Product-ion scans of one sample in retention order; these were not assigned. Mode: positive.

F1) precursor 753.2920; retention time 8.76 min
```text
[387.132,100%]
[388.140,83%]
[389.148,43%]
[753.289,21%]
```

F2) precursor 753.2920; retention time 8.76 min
```text
[388.140,100%]
[387.132,35%]
[389.148,14%]
[204.064,12%]
[205.073,4%]
[190.046,4%]
[753.288,2%]
```

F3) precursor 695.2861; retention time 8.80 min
```text
[695.284,100%]
[677.274,19%]
[489.201,14%]
[514.211,12%]
[554.242,10%]
[347.137,10%]
[532.257,8%]
[583.266,4%]
[371.139,4%]
[488.193,3%]
[466.203,3%]
[210.127,2%]
[644.232,2%]
[168.079,2%]
[176.041,2%]
[319.138,2%]
[490.210,2%]
[196.115,2%]
[556.252,2%]
[504.263,2%]
[117.961,1%]
[359.137,1%]
```

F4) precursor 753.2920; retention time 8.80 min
```text
[753.289,100%]
[387.132,25%]
[389.148,12%]
[388.139,9%]
[390.151,1%]
[689.320,1%]
[316.275,1%]
[588.397,1%]
[387.088,1%]
[387.942,1%]
```

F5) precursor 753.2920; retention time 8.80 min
```text
[388.140,100%]
[387.132,34%]
[389.146,19%]
[204.063,10%]
[190.047,7%]
[205.072,5%]
[753.290,3%]
[148.013,2%]
```

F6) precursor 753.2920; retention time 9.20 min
```text
[753.290,100%]
[387.132,28%]
[389.147,11%]
[388.138,9%]
[735.290,1%]
[576.678,1%]
```

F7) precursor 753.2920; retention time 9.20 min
```text
[387.132,100%]
[388.139,77%]
[389.148,38%]
[753.287,20%]
```

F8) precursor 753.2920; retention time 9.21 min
```text
[388.139,100%]
[387.132,26%]
[389.146,18%]
[204.064,11%]
[190.046,6%]
[205.072,3%]
[753.288,3%]
```

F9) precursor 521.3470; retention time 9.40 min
```text
[163.036,100%]
[341.304,50%]
[58.076,44%]
[434.315,43%]
[120.078,42%]
[381.297,34%]
[184.074,22%]
[163.103,22%]
[385.706,6%]
[383.098,6%]
```

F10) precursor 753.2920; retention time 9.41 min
```text
[753.289,100%]
[387.132,24%]
[389.148,12%]
[388.140,10%]
[296.247,1%]
[375.133,1%]
[498.480,1%]
[374.060,1%]
```

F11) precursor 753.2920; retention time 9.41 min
```text
[387.132,100%]
[388.139,68%]
[389.147,37%]
[753.291,22%]
```

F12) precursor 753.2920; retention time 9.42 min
```text
[388.139,100%]
[387.132,43%]
[204.063,18%]
[389.146,16%]
[205.071,7%]
[753.286,6%]
[190.046,2%]
```

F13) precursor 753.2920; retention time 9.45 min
```text
[753.289,100%]
[387.132,35%]
[388.139,12%]
[389.147,10%]
[206.059,2%]
[573.825,1%]
[367.189,1%]
[749.056,1%]
[389.436,1%]
```

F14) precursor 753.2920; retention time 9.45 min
```text
[387.132,100%]
[388.139,73%]
[389.146,34%]
[753.288,20%]
[204.063,4%]
```

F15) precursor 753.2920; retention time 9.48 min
```text
[753.290,100%]
[387.131,29%]
[388.138,10%]
[389.147,10%]
[369.084,1%]
[626.527,1%]
[379.337,1%]
[711.307,1%]
[388.216,1%]
[198.972,1%]
```

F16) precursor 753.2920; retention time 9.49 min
```text
[387.131,100%]
[388.139,73%]
[753.287,27%]
[389.146,27%]
[382.146,2%]
```

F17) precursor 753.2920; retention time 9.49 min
```text
[388.140,100%]
[387.131,46%]
[204.064,25%]
[389.146,20%]
[753.291,8%]
[190.046,5%]
[205.073,5%]
```

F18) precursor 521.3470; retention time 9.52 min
```text
[163.036,100%]
[184.076,28%]
[381.299,26%]
[204.065,6%]
[163.085,5%]
[250.304,3%]
```

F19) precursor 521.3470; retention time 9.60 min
```text
[163.036,100%]
[381.296,51%]
[204.063,23%]
[242.998,12%]
[236.002,10%]
[333.085,9%]
[382.301,7%]
[480.277,7%]
[449.169,7%]
[379.804,4%]
[381.874,2%]
```

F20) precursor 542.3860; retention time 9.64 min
```text
[60.044,100%]
[102.090,56%]
[283.263,20%]
[101.069,5%]
[88.038,2%]
[315.229,2%]
```

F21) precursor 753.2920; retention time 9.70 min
```text
[753.289,100%]
[387.131,32%]
[388.138,15%]
[389.147,14%]
```

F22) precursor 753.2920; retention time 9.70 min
```text
[387.131,100%]
[388.139,72%]
[389.146,37%]
[753.288,26%]
[184.074,6%]
[204.064,2%]
[390.152,2%]
```

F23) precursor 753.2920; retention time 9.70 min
```text
[388.139,100%]
[387.131,31%]
[389.146,14%]
[204.062,12%]
[205.072,5%]
[753.289,3%]
[184.072,3%]
[190.046,3%]
```

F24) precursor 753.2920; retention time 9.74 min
```text
[387.131,100%]
[388.140,90%]
[389.147,38%]
[753.287,25%]
[184.074,4%]
[390.151,3%]
[387.210,2%]
```

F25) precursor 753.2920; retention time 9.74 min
```text
[388.139,100%]
[387.132,34%]
[389.145,21%]
[204.063,15%]
[190.047,7%]
[753.287,7%]
[205.070,6%]
[184.073,5%]
```

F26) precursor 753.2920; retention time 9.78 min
```text
[753.289,100%]
[387.132,28%]
[389.146,13%]
[388.140,11%]
```

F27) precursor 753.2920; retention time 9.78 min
```text
[388.140,100%]
[387.132,35%]
[389.146,17%]
[204.064,13%]
[205.071,7%]
[753.287,4%]
[206.056,3%]
[190.047,3%]
```

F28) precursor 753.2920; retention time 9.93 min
```text
[753.289,100%]
[387.131,31%]
[389.148,20%]
[388.138,12%]
[521.023,1%]
[367.156,1%]
[387.425,1%]
[732.052,1%]
[184.071,1%]
[389.764,1%]
[546.484,1%]
```

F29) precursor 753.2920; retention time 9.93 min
```text
[387.131,100%]
[388.139,61%]
[389.147,51%]
[753.289,26%]
[184.073,4%]
[390.151,2%]
```

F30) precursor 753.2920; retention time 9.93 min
```text
[388.139,100%]
[387.131,41%]
[389.146,16%]
[204.063,11%]
[205.070,10%]
[184.072,7%]
[753.288,5%]
[206.057,3%]
[190.046,3%]
[148.012,2%]
```

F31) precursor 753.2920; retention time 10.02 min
```text
[753.289,100%]
[387.132,34%]
[388.137,12%]
[389.147,11%]
[405.907,2%]
[751.091,1%]
[388.406,1%]
```

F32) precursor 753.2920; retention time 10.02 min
```text
[387.131,100%]
[388.139,68%]
[389.147,33%]
[753.290,22%]
[388.101,2%]
```

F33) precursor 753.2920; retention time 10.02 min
```text
[388.140,100%]
[387.131,48%]
[389.147,24%]
[204.062,14%]
[190.046,8%]
[753.286,4%]
[207.067,3%]
[206.058,3%]
[205.070,2%]
```

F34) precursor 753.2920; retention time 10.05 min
```text
[753.289,100%]
[387.132,27%]
[389.149,11%]
[388.140,9%]
[190.047,1%]
[735.330,1%]
[348.149,1%]
[377.148,1%]
[378.156,1%]
[719.330,1%]
[735.405,1%]
[736.539,1%]
[751.480,1%]
```

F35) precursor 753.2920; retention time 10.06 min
```text
[388.140,100%]
[387.132,49%]
[389.147,21%]
[204.063,12%]
[753.287,10%]
[205.072,9%]
[190.047,6%]
[148.012,2%]
```

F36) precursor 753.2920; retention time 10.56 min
```text
[387.131,100%]
[388.139,70%]
[389.147,31%]
[753.288,25%]
```

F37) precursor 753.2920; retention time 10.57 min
```text
[388.139,100%]
[387.132,49%]
[389.145,18%]
[204.063,11%]
[190.046,5%]
[205.068,4%]
[69.069,4%]
[98.069,3%]
[597.478,3%]
[162.015,3%]
[753.284,3%]
[302.079,3%]
[359.133,3%]
[207.067,2%]
[383.159,2%]
[388.801,2%]
```

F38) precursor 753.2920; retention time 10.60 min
```text
[387.131,100%]
[388.139,77%]
[389.147,37%]
[753.288,21%]
[381.144,3%]
```

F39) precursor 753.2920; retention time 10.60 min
```text
[388.139,100%]
[387.132,43%]
[204.063,25%]
[389.145,17%]
[205.070,7%]
[753.289,5%]
[81.069,3%]
[107.008,3%]
[191.049,2%]
```

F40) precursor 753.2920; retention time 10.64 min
```text
[753.287,100%]
[387.132,29%]
[388.138,14%]
[389.148,12%]
[101.071,3%]
[735.412,2%]
[390.151,1%]
[387.453,1%]
[204.064,1%]
[389.653,1%]
[387.099,1%]
[365.678,1%]
[393.119,1%]
[388.208,1%]
[387.983,1%]
```

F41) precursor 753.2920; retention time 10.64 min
```text
[387.131,100%]
[388.139,78%]
[389.147,34%]
[753.287,24%]
[101.072,8%]
[390.148,4%]
[60.044,2%]
[574.951,2%]
```

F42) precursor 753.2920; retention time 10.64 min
```text
[388.140,100%]
[387.132,35%]
[204.063,29%]
[389.147,15%]
[753.295,4%]
[205.070,3%]
[190.046,3%]
[383.145,2%]
```

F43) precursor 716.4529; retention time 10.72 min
```text
[102.091,100%]
[60.044,66%]
[575.503,36%]
[716.448,14%]
[101.069,8%]
[59.060,4%]
[57.070,3%]
```

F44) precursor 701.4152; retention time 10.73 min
```text
[388.139,100%]
[701.413,38%]
[204.062,14%]
[205.071,7%]
[389.146,6%]
[182.079,6%]
[387.130,5%]
[207.063,3%]
[190.046,3%]
```

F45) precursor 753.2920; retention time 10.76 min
```text
[753.288,100%]
[387.132,23%]
[389.147,14%]
[388.136,13%]
[102.090,2%]
[363.106,2%]
[387.365,1%]
[401.905,1%]
[751.441,1%]
[387.704,1%]
[389.381,1%]
[750.059,1%]
```

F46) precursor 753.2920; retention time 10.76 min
```text
[387.131,100%]
[388.139,67%]
[389.146,41%]
[753.289,20%]
[204.061,3%]
[387.676,2%]
[415.337,2%]
```

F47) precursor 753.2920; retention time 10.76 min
```text
[388.139,100%]
[387.131,34%]
[389.146,22%]
[204.063,14%]
[205.070,4%]
[190.046,4%]
[207.065,4%]
[163.023,3%]
[753.289,3%]
[59.060,3%]
```

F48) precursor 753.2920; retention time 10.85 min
```text
[753.288,100%]
[387.130,25%]
[389.146,11%]
[388.139,11%]
[390.148,1%]
[190.048,1%]
[612.952,1%]
[735.327,1%]
[387.888,1%]
[390.335,1%]
[712.327,1%]
```

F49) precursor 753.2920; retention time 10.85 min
```text
[387.131,100%]
[388.139,80%]
[389.147,53%]
[753.289,16%]
[204.062,2%]
```

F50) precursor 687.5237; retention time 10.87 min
```text
[60.044,100%]
[102.090,66%]
[546.272,17%]
[619.252,12%]
[502.195,9%]
[586.437,9%]
[478.213,8%]
[182.079,7%]
[195.098,6%]
[687.530,6%]
[101.069,6%]
[349.155,6%]
[501.190,5%]
[490.207,4%]
[405.237,4%]
[589.243,3%]
[506.243,3%]
[587.441,3%]
[534.279,3%]
[476.196,2%]
[669.303,2%]
[547.404,2%]
```

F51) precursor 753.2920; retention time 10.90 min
```text
[753.289,100%]
[387.132,40%]
[389.146,11%]
[388.137,7%]
[402.155,2%]
[341.302,1%]
```

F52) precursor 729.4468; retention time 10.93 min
```text
[388.139,100%]
[729.445,43%]
[204.064,17%]
[389.146,6%]
[190.046,6%]
[387.131,5%]
[337.152,2%]
```

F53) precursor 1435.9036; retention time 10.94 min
```text
[1435.899,100%]
[729.445,58%]
[730.449,4%]
[204.064,2%]
[1427.194,1%]
```

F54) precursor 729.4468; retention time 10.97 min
```text
[388.139,100%]
[729.445,33%]
[204.062,17%]
[389.144,9%]
[190.046,6%]
[387.133,4%]
[205.072,3%]
[148.012,3%]
[207.062,2%]
[345.213,2%]
```

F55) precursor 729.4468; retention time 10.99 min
```text
[388.139,100%]
[729.443,29%]
[204.063,18%]
[389.143,8%]
[190.048,5%]
[148.012,3%]
[445.172,3%]
[207.068,3%]
[57.069,3%]
[83.048,2%]
[206.058,2%]
```

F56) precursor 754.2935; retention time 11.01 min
```text
[389.143,100%]
[388.137,70%]
[390.150,23%]
[387.130,14%]
[204.063,9%]
[372.125,5%]
[387.385,4%]
[148.014,3%]
[206.192,3%]
[386.915,2%]
[389.865,2%]
[391.082,2%]
[387.228,2%]
[390.097,2%]
```

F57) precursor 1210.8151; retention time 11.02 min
```text
[1210.810,100%]
[857.410,11%]
[1025.597,11%]
[969.535,10%]
[787.468,8%]
[913.477,5%]
[747.408,4%]
[971.265,3%]
[915.597,3%]
[718.398,2%]
[1137.720,2%]
[803.490,2%]
[899.610,2%]
[918.339,2%]
[729.146,2%]
[1082.655,2%]
[1075.948,1%]
```

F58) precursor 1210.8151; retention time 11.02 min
```text
[857.413,100%]
[913.471,76%]
[969.530,60%]
[747.411,32%]
[219.175,32%]
[915.591,31%]
[692.349,27%]
[1025.601,27%]
[85.028,24%]
[563.227,23%]
[675.351,21%]
[709.358,21%]
[731.416,19%]
[693.360,18%]
[803.475,16%]
[259.167,15%]
[899.598,14%]
[676.356,12%]
[843.548,12%]
[267.117,10%]
[212.035,10%]
[415.170,10%]
```

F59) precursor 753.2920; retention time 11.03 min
```text
[387.131,100%]
[388.140,73%]
[389.146,40%]
[753.287,18%]
[390.150,5%]
[540.367,5%]
[225.124,3%]
[103.094,2%]
```

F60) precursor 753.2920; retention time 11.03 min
```text
[388.139,100%]
[387.131,24%]
[204.064,20%]
[389.147,16%]
[190.046,8%]
[207.064,4%]
[148.015,3%]
[214.048,3%]
[205.068,2%]
[387.834,2%]
[386.147,2%]
```

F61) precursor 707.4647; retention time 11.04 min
```text
[341.304,100%]
[707.460,19%]
[367.167,15%]
[342.307,10%]
[366.158,6%]
[405.136,5%]
[367.677,4%]
[341.714,4%]
[182.083,3%]
[341.666,3%]
[368.164,2%]
```

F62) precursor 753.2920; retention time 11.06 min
```text
[387.132,100%]
[388.140,86%]
[389.148,23%]
[753.288,20%]
[136.060,4%]
[388.723,3%]
[390.957,2%]
[387.919,2%]
```

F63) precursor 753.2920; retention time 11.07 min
```text
[388.139,100%]
[387.130,21%]
[389.144,17%]
[204.064,14%]
[88.076,6%]
[60.044,5%]
[390.152,4%]
[341.305,3%]
[342.307,2%]
[387.378,2%]
```

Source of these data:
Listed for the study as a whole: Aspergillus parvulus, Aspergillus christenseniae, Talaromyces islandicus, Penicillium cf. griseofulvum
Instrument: 6545 Q-TOF LC/MS
Dataset: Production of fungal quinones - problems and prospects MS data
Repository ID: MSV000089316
